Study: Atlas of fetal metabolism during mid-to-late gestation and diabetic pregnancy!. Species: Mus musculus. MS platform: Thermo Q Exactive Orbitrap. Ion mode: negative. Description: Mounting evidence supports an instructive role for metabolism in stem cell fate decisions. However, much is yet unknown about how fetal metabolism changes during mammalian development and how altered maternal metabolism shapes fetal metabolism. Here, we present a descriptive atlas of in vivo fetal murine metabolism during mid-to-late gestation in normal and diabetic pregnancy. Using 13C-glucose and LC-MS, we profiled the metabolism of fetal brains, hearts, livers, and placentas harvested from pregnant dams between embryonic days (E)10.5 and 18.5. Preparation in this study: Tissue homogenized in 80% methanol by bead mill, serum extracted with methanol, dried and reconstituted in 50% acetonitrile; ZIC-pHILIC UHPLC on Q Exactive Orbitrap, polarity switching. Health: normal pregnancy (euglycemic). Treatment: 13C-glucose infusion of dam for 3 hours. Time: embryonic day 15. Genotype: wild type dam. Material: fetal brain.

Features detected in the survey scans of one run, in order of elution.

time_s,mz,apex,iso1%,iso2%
561,314.880,7.4e4,-,-
561,417.020,6.7e4,-,-
561,135.045,6.5e4,-,-
561,198.917,6.0e4,-,-
561,336.886,4.8e4,-,-
561,134.987,4.6e4,-,-
561,304.981,4.2e4,-,-
561,380.022,3.9e4,-,-
561,272.947,3.9e4,-,-
561,356.861,3.2e4,-,-
561,325.063,3.2e4,-,-
561,206.936,2.7e4,-,-
561,308.968,2.2e4,-,-
561,482.101,2.0e4,-,-
565,182.899,9.5e4,-,-
565,423.021,7.9e4,-,-
565,493.999,6.9e4,-,-
565,321.050,6.2e4,-,-
565,396.022,5.4e4,-,-
565,411.995,4.9e4,-,-
565,207.046,4.0e4,-,-
565,328.936,4.0e4,-,-
565,322.053,3.7e4,-,-
565,426.913,3.2e4,-,-
565,242.033,2.4e4,-,-
565,515.981,2.1e4,-,-
565,232.893,2.0e4,-,-
565,135.049,1.7e4,-,-
565,164.070,1.6e4,-,-
568,289.115,1.8e5,33,18
568,415.036,9.3e4,-,-
568,346.947,5.2e4,-,-
568,387.092,4.1e4,-,-
568,178.902,2.9e4,-,-
568,390.954,2.8e4,-,-
568,236.987,2.7e4,-,-
571,571.066,2.3e5,15,-
571,152.985,1.6e5,-,-
571,298.046,1.5e5,-,-
571,182.937,1.1e5,-,-
